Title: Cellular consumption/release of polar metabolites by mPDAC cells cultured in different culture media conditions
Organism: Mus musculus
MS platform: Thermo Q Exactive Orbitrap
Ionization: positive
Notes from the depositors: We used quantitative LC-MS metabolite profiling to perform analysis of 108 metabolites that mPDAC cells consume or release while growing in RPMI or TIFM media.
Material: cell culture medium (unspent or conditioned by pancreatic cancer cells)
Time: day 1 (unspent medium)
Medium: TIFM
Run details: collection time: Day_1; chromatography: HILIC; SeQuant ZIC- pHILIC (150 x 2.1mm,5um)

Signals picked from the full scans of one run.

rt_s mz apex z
606 197.095 4.7e6 -
607 190.072 2.4e6 1
608 171.113 4.6e6 -
608 227.114 1.5e6 1
608 227.125 1.3e6 -
610 87.044 4.1e6 1
610 86.060 4.1e6 1
611 104.071 1.1e8 1
611 108.084 8.5e6 -
611 105.074 3.8e6 1
613 86.060 3.4e6 -
613 87.044 3.3e6 1
614 76.040 1.4e7 -
615 308.092 1.2e6 -
615 132.073 1.1e6 -
618 109.060 1.6e7 -
618 106.050 9.3e6 1
618 228.100 1.1e6 -
619 76.040 2.3e7 1
619 78.046 2.1e7 -
619 119.073 1.8e6 -
620 212.096 3.5e7 1
620 117.066 1.8e6 -
621 194.085 1.6e6 -
621 395.162 1.4e6 -
621 184.090 1.3e6 -
623 367.140 7.1e6 1
623 184.098 1.5e6 -
623 184.056 1.3e6 -
624 262.051 2.1e7 1
624 125.000 1.6e6 -
624 159.501 1.1e6 -
625 184.074 1.0e9 1
625 118.061 2.2e7 -
625 359.170 1.6e6 -
625 148.066 1.2e6 -
625 98.984 1.1e6 -
626 206.056 3.3e6 -
626 185.071 2.8e6 -
626 102.055 1.4e6 -
627 148.061 2.2e8 1
627 153.078 1.5e8 -
627 184.066 6.0e6 -
627 152.074 5.2e6 -
627 84.045 2.1e6 -
627 184.095 1.6e6 -
628 155.082 1.5e6 -
630 176.103 1.4e8 1
630 184.051 1.8e6 -
630 177.101 1.8e6 -
630 148.056 1.5e6 -
630 153.073 1.0e6 -
631 182.124 3.7e7 -
631 159.077 2.8e7 1
631 198.085 3.0e6 -
631 271.142 2.9e6 -
631 181.120 1.4e6 -
631 153.084 1.0e6 -
632 165.097 7.3e6 1
632 176.095 1.2e6 -
634 138.059 2.7e7 -
634 200.103 1.3e6 1
635 162.077 9.6e6 1
635 168.097 3.7e6 -
637 104.107 1.2e8 -
638 134.045 2.3e7 1
638 363.167 1.1e6 -
639 138.059 3.6e7 -
640 88.076 1.5e6 -
641 104.071 8.9e6 -
641 157.098 1.0e6 1
646 104.107 7.0e8 -
646 105.104 1.9e6 -
647 212.044 9.1e6 1
648 276.120 2.7e6 1
648 104.118 2.6e6 -
648 255.147 1.1e6 -
648 104.094 9.9e5 -
650 113.164 4.5e7 1
650 105.111 4.4e7 1
651 104.107 7.8e8 1
651 205.083 1.9e6 -
651 212.106 1.1e6 -
651 182.085 1.1e6 -
653 104.096 2.1e6 -
653 104.091 1.1e6 -
656 114.067 8.4e6 -
657 122.071 1.7e6 -
659 88.076 1.8e6 1
660 104.071 1.1e7 -
662 122.071 2.1e6 1
663 267.108 1.6e6 -
664 265.113 3.8e7 -
664 241.032 2.3e6 1
665 249.046 1.6e6 -
668 132.077 1.5e7 -
668 266.116 4.5e6 1
668 144.048 2.6e6 -
670 104.107 1.4e8 -
670 142.027 1.4e7 1
675 338.343 1.4e6 -
706 104.071 7.0e6 -
713 104.071 7.8e6 -
717 427.096 6.9e6 1
718 278.064 1.3e6 1
723 114.067 7.4e6 -
733 156.077 3.3e6 -
736 104.071 7.7e6 -
738 132.077 3.9e6 -
738 227.126 1.1e6 -
740 104.071 8.3e6 -
747 613.160 4.2e6 1
748 132.077 3.2e6 -
758 104.071 7.4e6 -
767 210.062 1.3e6 1
769 215.017 1.1e7 1
769 256.044 1.2e6 1
775 190.108 2.2e6 -
776 202.181 2.7e6 -
777 115.087 4.6e6 1
778 133.098 1.1e8 1
778 121.088 2.2e6 -
780 138.114 2.7e7 -
780 116.071 1.1e7 1
780 269.163 4.6e6 1
780 239.140 2.5e6 -
781 144.983 1.0e6 1
784 104.107 2.1e6 -
795 194.118 1.1e6 -
811 104.071 7.3e6 -
811 88.076 1.5e6 -
822 104.071 7.2e6 1
830 114.067 2.0e6 -
830 105.043 1.1e6 -
838 132.077 1.9e6 -
846 147.113 4.0e7 1
846 130.087 1.6e7 1
846 153.133 8.1e6 -
846 136.107 1.7e6 -
857 104.071 6.1e6 -
875 135.115 1.4e6 -
876 180.136 1.2e7 -
876 175.120 4.8e6 1
876 164.113 1.7e6 -
876 172.134 1.3e6 -
877 181.140 3.0e8 1
880 182.137 3.8e6 -
880 181.132 1.9e6 -
881 181.133 1.8e6 -
882 181.148 2.3e6 -
901 104.071 5.5e6 -
901 88.076 1.2e6 -
912 88.076 1.3e6 -
918 104.071 6.2e6 -
929 104.071 6.3e6 -
939 104.071 5.7e6 -
955 104.071 5.8e6 -
958 132.077 1.1e6 -
